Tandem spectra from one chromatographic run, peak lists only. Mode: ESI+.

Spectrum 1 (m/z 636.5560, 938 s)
<pre>
337.2047 0.229
338.2756 0.113
339.2214 0.190
340.2488 0.022
600.4233 0.230
601.4440 0.625
618.4301 1.000
619.4564 0.948
</pre>

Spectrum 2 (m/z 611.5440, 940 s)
<pre>
221.0158 0.053
222.1190 0.040
266.9705 0.062
268.0361 0.051
281.0858 0.055
282.0409 0.086
313.1935 0.222
314.3273 0.173
337.2250 0.132
338.1797 0.164
340.2729 0.032
354.9833 0.632
356.0097 1.000
370.9244 0.045
372.0099 0.038
576.5616 0.358
577.9846 0.035
593.6841 0.079
594.4989 0.115
</pre>

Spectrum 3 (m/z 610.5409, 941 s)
<pre>
245.2160 0.024
263.1670 0.074
311.2180 0.052
313.2375 1.000
331.0169 0.040
337.2134 0.564
339.2405 0.072
354.9719 0.184
575.4040 0.878
592.7239 0.086
593.3726 0.282
</pre>

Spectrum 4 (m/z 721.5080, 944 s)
<pre>
184.1269 0.178
283.2679 0.071
311.6745 0.050
423.4943 0.039
579.3583 0.093
584.5878 0.036
585.9563 0.119
601.4973 0.157
613.9458 0.047
663.5733 1.000
665.3174 0.035
675.0429 0.034
703.6791 0.049
</pre>

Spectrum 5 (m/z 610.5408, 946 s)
<pre>
245.2659 0.020
263.1793 0.064
311.2081 0.052
313.2208 1.000
331.1233 0.032
337.2331 0.541
339.2188 0.064
354.9818 0.142
575.4032 0.815
592.6454 0.070
593.3854 0.301
</pre>

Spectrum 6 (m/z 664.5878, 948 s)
<pre>
309.2720 0.238
311.2538 0.295
313.2030 0.132
314.2903 0.056
335.3323 0.025
351.1390 1.000
352.1669 0.313
385.2463 0.039
386.2884 0.027
407.1965 0.738
408.2057 0.315
551.2313 0.078
552.2263 0.189
607.2772 0.229
608.2413 0.731
646.5796 0.029
</pre>

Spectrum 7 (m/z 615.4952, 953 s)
<pre>
303.1617 0.281
313.2260 0.153
333.2423 0.039
335.2055 0.109
337.2134 0.218
359.1586 1.000
361.3702 0.040
597.3598 0.021
</pre>

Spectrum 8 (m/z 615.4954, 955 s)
<pre>
303.1940 0.223
313.2924 0.157
333.1824 0.036
335.1605 0.153
337.2151 0.192
359.1584 1.000
361.2088 0.049
</pre>

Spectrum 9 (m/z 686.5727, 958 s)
<pre>
293.1281 0.030
295.1903 0.044
311.2884 0.056
312.2503 0.044
313.1682 0.060
337.2379 0.090
338.3382 0.025
339.2461 0.328
340.2945 0.229
341.1821 0.260
341.9691 0.046
342.9341 0.127
355.0631 0.048
357.1151 0.055
385.3950 0.028
387.3409 0.075
389.3309 0.054
428.9997 0.160
429.9674 0.134
430.9360 0.403
651.4020 0.218
668.4146 0.086
669.4499 1.000
</pre>

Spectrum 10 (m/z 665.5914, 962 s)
<pre>
309.2923 0.229
310.3622 0.181
311.2261 0.383
313.2533 0.094
325.0539 0.023
327.2156 0.918
329.1962 0.112
337.2221 0.062
339.3307 0.300
351.0028 0.044
352.2605 0.144
353.2661 0.520
357.3696 0.030
359.1804 0.230
361.2815 0.200
383.1541 0.958
385.4242 0.234
407.3289 0.091
408.1643 0.126
409.2678 1.000
552.5469 0.041
553.3235 0.116
563.6489 0.031
596.5465 0.035
602.6393 0.049
608.3157 0.249
609.2322 0.569
620.5883 0.077
</pre>

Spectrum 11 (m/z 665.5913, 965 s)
<pre>
309.2881 0.226
310.3429 0.075
311.2954 0.198
312.3452 0.144
313.2689 0.139
327.2516 1.000
329.2366 0.105
335.2724 0.026
339.1661 0.332
351.2289 0.096
352.2437 0.113
353.2572 0.548
358.8248 0.042
359.3353 0.109
361.2626 0.190
383.2081 0.801
385.3038 0.221
407.1426 0.099
408.4178 0.076
409.2399 0.993
553.2726 0.024
602.5430 0.046
605.3127 0.020
608.5782 0.240
609.3832 0.285
619.0939 0.023
620.6283 0.025
</pre>

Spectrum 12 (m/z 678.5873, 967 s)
<pre>
283.0909 0.042
297.2297 0.114
325.2727 0.042
326.9091 0.052
334.7754 0.229
351.6852 0.113
512.2728 0.046
537.4120 0.131
542.0000 0.046
601.4546 0.045
610.7333 0.534
620.8182 0.044
631.3078 0.116
632.3155 0.567
660.3177 0.128
661.3719 1.000
</pre>

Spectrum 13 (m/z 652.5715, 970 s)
<pre>
283.2703 0.032
297.3413 0.751
311.3026 1.000
325.1861 0.125
342.2293 0.026
345.1329 0.028
355.3470 0.124
369.4213 0.029
371.0829 0.046
379.3946 0.091
448.4087 0.021
463.4600 0.074
491.4581 0.088
575.4970 0.021
583.6398 0.054
584.7316 0.038
608.5103 0.025
635.4439 0.283
</pre>

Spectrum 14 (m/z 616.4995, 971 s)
<pre>
303.1708 0.258
304.2139 0.058
313.1739 0.193
314.1964 0.059
335.2421 0.109
336.2413 0.032
337.1933 0.158
338.2079 0.061
339.2399 0.022
359.1526 1.000
360.2262 0.397
361.2477 0.041
</pre>

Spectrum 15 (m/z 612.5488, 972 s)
<pre>
221.1507 0.054
246.3012 0.038
264.2818 0.051
267.0943 0.068
269.0912 0.052
281.0825 0.058
282.1595 0.039
283.1491 0.039
313.1768 0.235
314.1953 0.500
315.2213 0.249
337.2841 0.154
338.2415 0.261
339.2941 0.260
354.9471 0.622
356.0201 0.385
356.9982 0.906
371.2514 0.026
373.0406 0.062
451.2715 0.059
490.9560 0.023
576.3697 0.109
577.4181 1.000
579.0327 0.081
594.5018 0.170
595.3087 0.618
</pre>

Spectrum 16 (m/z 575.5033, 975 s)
<pre>
135.1556 0.097
145.0865 0.050
147.1068 0.106
149.1272 0.145
161.1227 0.125
163.1061 0.138
173.1249 0.059
175.1156 0.167
177.0768 0.107
189.1351 0.087
199.1440 0.047
213.1322 0.046
219.1983 0.050
221.1570 0.050
235.1368 0.056
237.2933 0.105
239.0846 0.179
245.1927 0.332
249.1652 0.058
263.1827 0.624
265.1535 0.110
301.2986 0.091
313.2162 0.907
319.1987 1.000
335.2199 0.095
339.2265 0.068
483.3371 0.069
501.3896 0.229
</pre>

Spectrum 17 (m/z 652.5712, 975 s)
<pre>
225.2182 0.045
253.0540 0.037
283.2781 0.100
297.2199 1.000
299.3171 0.030
311.3509 0.799
341.6771 0.031
355.3284 0.351
356.2682 0.108
379.2950 0.303
381.2789 0.134
462.2727 0.020
463.2494 0.164
491.4342 0.213
515.9487 0.029
575.6833 0.027
607.3260 0.033
616.5858 0.032
635.1542 0.233
</pre>

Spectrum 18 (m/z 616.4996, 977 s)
<pre>
303.1886 0.297
304.2505 0.074
313.1996 0.167
314.2832 0.057
333.3020 0.034
335.2117 0.149
336.1669 0.047
337.1797 0.184
338.2538 0.060
339.3293 0.024
359.1702 1.000
360.1866 0.373
361.1030 0.056
362.3131 0.024
</pre>

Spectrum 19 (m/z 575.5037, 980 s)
<pre>
133.1023 0.068
135.1375 0.111
137.1649 0.053
147.0945 0.086
149.1145 0.153
151.1028 0.069
159.1760 0.070
161.1293 0.138
163.0845 0.205
171.1068 0.057
173.1781 0.057
175.1812 0.156
177.1066 0.126
189.1931 0.086
235.1046 0.055
237.1566 0.129
239.0586 0.189
245.1867 0.399
249.2087 0.069
263.1846 0.641
265.3274 0.121
301.2358 0.095
313.2011 0.914
319.2188 1.000
335.3366 0.078
339.2463 0.086
483.3986 0.098
501.4021 0.203
</pre>

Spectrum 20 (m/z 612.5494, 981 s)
<pre>
221.1098 0.077
222.0807 0.024
267.0053 0.050
268.2238 0.020
269.0400 0.051
281.0865 0.062
281.9722 0.051
283.0625 0.070
313.2041 0.162
314.3394 0.201
315.2774 0.109
337.2099 0.029
338.3806 0.096
339.3499 0.108
355.0128 0.557
356.0357 0.385
356.9857 1.000
371.1896 0.023
372.2227 0.032
373.1029 0.036
451.3740 0.051
577.4412 0.378
595.0319 0.202
595.6797 0.036
</pre>

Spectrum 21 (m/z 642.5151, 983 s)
<pre>
303.1313 0.315
304.1068 0.151
305.1582 0.080
306.2459 0.038
337.2312 0.194
338.2693 0.106
339.2354 0.251
340.2994 0.120
359.1742 1.000
360.1876 0.498
361.1924 0.319
362.2348 0.189
</pre>

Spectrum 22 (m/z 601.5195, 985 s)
<pre>
147.1782 0.101
161.1063 0.174
163.0895 0.215
175.1447 0.153
177.2126 0.101
189.2340 0.111
191.2417 0.075
203.2302 0.066
245.1678 0.378
247.2187 0.236
263.2021 0.665
265.2033 0.707
277.2770 0.079
301.2946 0.122
319.2366 0.805
321.2305 0.134
335.3069 0.108
337.3047 0.248
339.2524 0.801
419.2771 0.066
433.4023 0.091
439.2852 0.088
447.3972 0.090
503.5542 0.107
509.3951 0.373
527.4318 1.000
545.4297 0.918
583.4565 0.296
</pre>

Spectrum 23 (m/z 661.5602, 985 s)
<pre>
287.2271 0.067
288.1949 0.020
313.2747 0.096
314.3346 0.089
339.2653 0.363
340.2383 0.404
361.1832 0.055
362.3506 0.049
387.3918 0.046
388.2976 0.046
615.4002 0.086
626.4856 0.187
643.4611 0.021
644.4253 1.000
</pre>

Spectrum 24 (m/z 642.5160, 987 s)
<pre>
303.2005 0.398
304.1477 0.192
305.2422 0.096
306.1945 0.029
337.2730 0.186
338.2486 0.108
339.2378 0.240
340.2356 0.142
359.1866 1.000
360.1771 0.739
361.2030 0.328
362.1881 0.193
624.5279 0.024
</pre>

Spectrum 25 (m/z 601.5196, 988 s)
<pre>
147.1438 0.112
149.1300 0.215
159.0905 0.079
161.1241 0.125
163.1310 0.163
173.1110 0.088
175.1133 0.148
177.0970 0.116
189.2057 0.108
191.1369 0.076
201.2517 0.078
245.1538 0.347
247.2483 0.199
263.1967 0.605
265.1791 0.721
301.2739 0.097
319.2083 0.808
321.2404 0.123
335.2762 0.102
337.2000 0.254
339.2346 0.686
433.5013 0.078
447.3804 0.090
503.4525 0.097
509.3265 0.345
527.4235 1.000
545.4384 0.956
583.4388 0.208
</pre>

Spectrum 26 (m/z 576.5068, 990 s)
<pre>
133.1129 0.070
135.1070 0.145
147.1086 0.093
149.1232 0.169
161.1230 0.137
163.1228 0.209
173.1124 0.072
175.1080 0.184
177.1441 0.119
189.1495 0.102
221.1559 0.074
237.1792 0.109
239.0893 0.212
245.2303 0.357
246.2136 0.092
249.1608 0.082
263.1817 0.646
264.1930 0.182
265.2240 0.109
301.2932 0.092
313.2134 0.667
314.2259 0.199
319.2145 1.000
320.1930 0.285
335.2786 0.083
339.2313 0.079
501.3864 0.186
502.3958 0.132
</pre>

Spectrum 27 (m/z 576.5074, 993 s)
<pre>
133.0665 0.059
135.1269 0.111
137.0752 0.065
147.1013 0.093
161.1202 0.140
163.1398 0.172
175.1185 0.138
177.0897 0.111
185.1024 0.059
189.1435 0.095
237.1862 0.122
239.0332 0.215
245.1945 0.370
246.2259 0.101
249.1466 0.061
263.1831 0.629
264.1853 0.165
265.2332 0.088
301.1949 0.109
313.2337 0.626
314.2011 0.200
319.2150 1.000
320.2104 0.323
335.1866 0.084
339.1830 0.073
483.3692 0.067
501.4179 0.176
502.4350 0.100
</pre>

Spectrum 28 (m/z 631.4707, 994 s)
<pre>
171.1296 0.022
265.2803 0.028
269.2154 0.022
275.1410 0.031
276.0457 0.025
287.3578 0.112
320.1983 0.050
349.2803 0.267
361.3194 0.025
438.8572 0.022
465.4095 0.269
487.3532 1.000
587.5056 0.025
612.4317 0.132
613.4417 0.110
</pre>

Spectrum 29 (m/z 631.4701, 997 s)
<pre>
187.1694 0.049
251.3160 0.032
264.3242 0.324
294.3127 0.023
299.1461 0.025
319.3655 0.113
321.2228 0.026
327.2202 0.091
349.2264 0.351
359.0377 0.032
360.2802 0.105
375.3071 0.071
396.2257 0.021
443.1651 0.055
465.4246 0.431
487.3381 1.000
539.9454 0.025
548.9545 0.028
571.5019 0.037
612.6639 0.076
614.3768 0.067
</pre>

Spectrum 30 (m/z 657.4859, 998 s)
<pre>
344.3250 0.154
345.1581 1.000
383.3636 0.061
468.3636 0.046
485.3788 0.763
491.1697 0.349
513.3682 0.182
597.3636 0.047
638.9515 0.113
</pre>

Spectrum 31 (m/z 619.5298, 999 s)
<pre>
337.2432 0.040
339.3298 0.053
447.4374 0.026
509.3925 0.054
527.4286 0.375
545.4160 0.267
583.4926 0.052
601.4427 1.000
</pre>

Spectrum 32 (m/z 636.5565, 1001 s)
<pre>
337.1988 0.273
339.2105 0.301
600.9244 0.038
601.4531 1.000
618.8044 0.035
619.4063 0.817
</pre>

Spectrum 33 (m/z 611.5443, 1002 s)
<pre>
221.0966 0.025
245.2881 0.020
246.3094 0.024
263.3259 0.038
264.2837 0.028
267.0575 0.046
268.0676 0.050
281.1610 0.050
313.1933 0.759
314.2402 0.791
332.1083 0.023
337.2953 0.441
338.2666 0.381
340.3548 0.029
354.9915 0.442
355.9874 0.610
371.9450 0.037
575.4764 0.223
576.3937 1.000
577.9246 0.028
592.7697 0.038
593.4818 0.138
594.3210 0.435
</pre>

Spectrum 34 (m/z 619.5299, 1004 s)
<pre>
337.1933 0.054
339.2381 0.041
447.3695 0.026
509.3870 0.047
527.4264 0.384
545.4123 0.231
583.4554 0.043
601.4430 1.000
</pre>

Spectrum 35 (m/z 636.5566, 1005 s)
<pre>
337.2379 0.285
339.2376 0.301
601.4548 1.000
619.4136 0.849
</pre>

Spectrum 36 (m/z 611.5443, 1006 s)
<pre>
221.1647 0.041
222.1603 0.026
263.1433 0.062
264.2298 0.032
267.0431 0.056
268.0129 0.051
281.1369 0.091
281.9827 0.051
312.2863 0.029
313.2188 0.798
314.2219 0.700
331.2337 0.028
332.1151 0.042
337.1977 0.491
338.1930 0.346
340.2900 0.042
354.9847 0.638
356.0096 0.861
371.0745 0.041
372.0490 0.063
416.0648 0.033
575.4095 0.304
576.5326 1.000
577.5906 0.035
593.4182 0.137
594.3033 0.464
</pre>

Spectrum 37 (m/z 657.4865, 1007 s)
<pre>
159.0909 0.043
295.3183 0.085
345.2736 1.000
355.3636 0.046
359.2302 0.106
370.4546 0.041
375.3636 0.037
401.1385 0.086
439.2727 0.056
485.3529 0.281
533.2690 0.157
588.7747 0.087
589.5365 0.237
597.4731 0.331
599.5455 0.039
610.6429 0.159
639.6522 0.364
</pre>

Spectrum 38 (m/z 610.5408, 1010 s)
<pre>
245.1647 0.022
263.1781 0.071
311.2670 0.026
312.7578 0.030
313.2581 1.000
331.0285 0.034
337.2313 0.562
339.2459 0.035
354.9655 0.062
575.4273 0.802
592.2635 0.028
593.2557 0.319
</pre>

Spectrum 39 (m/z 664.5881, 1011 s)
<pre>
170.8276 0.038
337.1498 0.146
339.1708 0.150
342.3327 0.118
365.8059 0.041
367.2734 0.067
551.1825 0.075
601.5071 0.686
607.3020 0.165
608.2893 0.332
619.4450 0.269
628.4063 0.022
629.6029 0.640
646.3528 0.148
647.4568 1.000
</pre>

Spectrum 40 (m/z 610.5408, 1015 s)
<pre>
263.2688 0.074
311.1735 0.022
313.1995 1.000
331.0788 0.040
337.1831 0.549
339.1923 0.025
355.0065 0.185
575.4342 0.771
592.5997 0.052
593.3589 0.241
</pre>

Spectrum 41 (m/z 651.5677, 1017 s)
<pre>
149.0545 0.077
189.1360 0.052
213.0909 0.025
221.0137 0.186
237.2260 0.066
243.7632 0.067
281.2267 0.170
324.1421 0.071
337.3607 0.122
338.1165 0.145
341.0971 0.120
355.1825 0.207
407.4044 0.066
429.1837 0.153
489.0909 0.026
514.9079 0.142
515.9596 0.071
524.8683 0.063
547.0000 0.024
549.0909 0.028
590.8182 0.026
605.1818 0.029
615.4530 0.050
616.5480 0.659
633.3536 0.127
634.5171 1.000
</pre>

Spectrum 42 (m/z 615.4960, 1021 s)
<pre>
303.2559 0.207
313.2779 0.142
335.2796 0.097
337.3206 0.215
359.1746 1.000
597.5682 0.030
598.4263 0.022
</pre>

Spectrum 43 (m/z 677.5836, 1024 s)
<pre>
256.2727 0.022
284.2727 0.022
288.0909 0.024
310.3298 0.059
339.4119 0.053
355.3734 0.138
366.3119 0.049
406.3703 0.101
413.3636 0.035
490.3218 0.060
517.4545 0.025
540.9810 0.201
541.9232 0.128
572.6804 0.046
575.5927 0.077
591.9091 0.031
600.6805 0.088
608.8723 0.203
609.4546 0.022
617.3387 1.000
617.9091 0.042
619.5972 0.163
628.6841 0.094
660.5162 0.175
668.6870 0.047
</pre>

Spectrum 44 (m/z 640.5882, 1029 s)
<pre>
283.3461 0.147
284.3152 0.052
311.3892 0.113
312.3125 0.103
313.2712 0.022
327.1668 0.038
337.3358 0.051
338.3695 0.046
339.3119 0.412
340.2591 0.742
341.2727 0.385
343.4120 0.034
359.1927 0.094
465.3588 0.028
479.4557 0.040
577.5825 0.217
604.4782 0.587
605.4623 1.000
621.7461 0.113
622.6041 0.705
623.5565 0.762
</pre>

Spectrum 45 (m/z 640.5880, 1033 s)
<pre>
283.2623 0.113
312.3484 0.043
313.3389 0.041
337.2675 0.030
339.2248 0.607
340.2422 0.708
341.1744 0.480
342.4008 0.190
343.1837 0.049
359.3741 0.046
367.1664 0.029
465.5371 0.026
571.8760 0.052
577.4805 0.148
582.5052 0.028
604.4251 0.481
605.4420 1.000
608.2803 0.030
621.2973 0.070
622.4023 0.593
623.5085 0.594
</pre>

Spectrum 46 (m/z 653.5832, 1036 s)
<pre>
295.2299 0.056
297.3148 0.118
312.3207 0.067
327.3544 0.128
338.7803 0.049
340.2381 0.055
353.0942 0.146
353.9551 0.054
355.2427 0.871
356.3460 0.898
367.3789 0.146
379.2785 0.394
380.3201 0.589
381.1770 0.084
464.4519 1.000
487.9064 0.097
491.3976 0.171
492.3934 0.976
502.8623 0.066
516.9063 0.114
576.5608 0.505
585.0064 0.108
595.4042 0.056
606.8188 0.079
607.3223 0.051
607.9539 0.068
618.5392 0.083
636.5011 0.350
</pre>

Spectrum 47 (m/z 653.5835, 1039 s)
<pre>
245.0727 0.143
264.1322 0.054
327.2658 0.113
339.1725 0.087
351.1818 0.030
355.1903 1.000
355.8337 0.268
356.3821 0.844
379.1821 0.569
380.2741 0.571
410.3257 0.059
419.4318 0.149
463.4637 0.266
464.4153 1.000
491.4063 0.295
492.4556 0.715
516.5815 0.120
557.2374 0.052
561.4064 0.086
576.5394 0.713
584.8879 0.202
593.8609 0.046
607.6843 0.047
608.7683 0.051
618.5944 0.044
625.5895 0.046
635.2357 0.058
636.4539 0.128
</pre>

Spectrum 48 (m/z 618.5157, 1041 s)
<pre>
279.3146 0.039
305.2350 0.098
306.1748 0.047
313.3108 0.177
314.2616 0.126
335.2852 0.295
336.3224 0.100
339.2054 0.329
340.3153 0.180
361.1851 1.000
362.2057 0.407
573.2501 0.031
599.6723 0.037
600.6133 0.052
</pre>

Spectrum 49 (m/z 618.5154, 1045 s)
<pre>
279.2261 0.050
305.3540 0.109
313.2703 0.241
314.3153 0.064
335.1819 0.297
336.2887 0.126
339.3573 0.344
340.3649 0.181
349.2693 0.023
361.1983 1.000
362.2524 0.489
549.6968 0.034
550.7884 0.026
560.4113 0.027
573.2776 0.052
600.5689 0.137
601.5217 0.025
</pre>

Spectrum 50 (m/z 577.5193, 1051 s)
<pre>
135.1309 0.123
153.0732 0.038
163.1985 0.062
177.2110 0.035
179.2204 0.023
191.1163 0.033
221.2057 0.043
239.0921 0.287
247.1866 0.317
265.1864 1.000
297.2846 0.036
303.3188 0.037
313.2804 0.285
321.2429 0.150
503.5526 0.100
</pre>

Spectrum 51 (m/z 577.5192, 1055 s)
<pre>
135.0942 0.073
137.1119 0.047
139.0556 0.025
149.1402 0.105
163.1162 0.057
165.1453 0.049
177.2129 0.036
191.2432 0.037
209.1884 0.023
221.2111 0.048
237.2578 0.026
239.0438 0.289
247.2229 0.257
265.1877 1.000
303.2268 0.032
313.1949 0.259
321.2673 0.130
503.5315 0.089
</pre>

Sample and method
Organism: Mus musculus
Mass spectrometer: LTQ-FT Thermo Scientific
Material: hepatocyte lipid droplets
Method: TG positive mode LC-MS, LTQ ion trap
Treatment: fasted, normal chow diet
Genotype: wild type
Study: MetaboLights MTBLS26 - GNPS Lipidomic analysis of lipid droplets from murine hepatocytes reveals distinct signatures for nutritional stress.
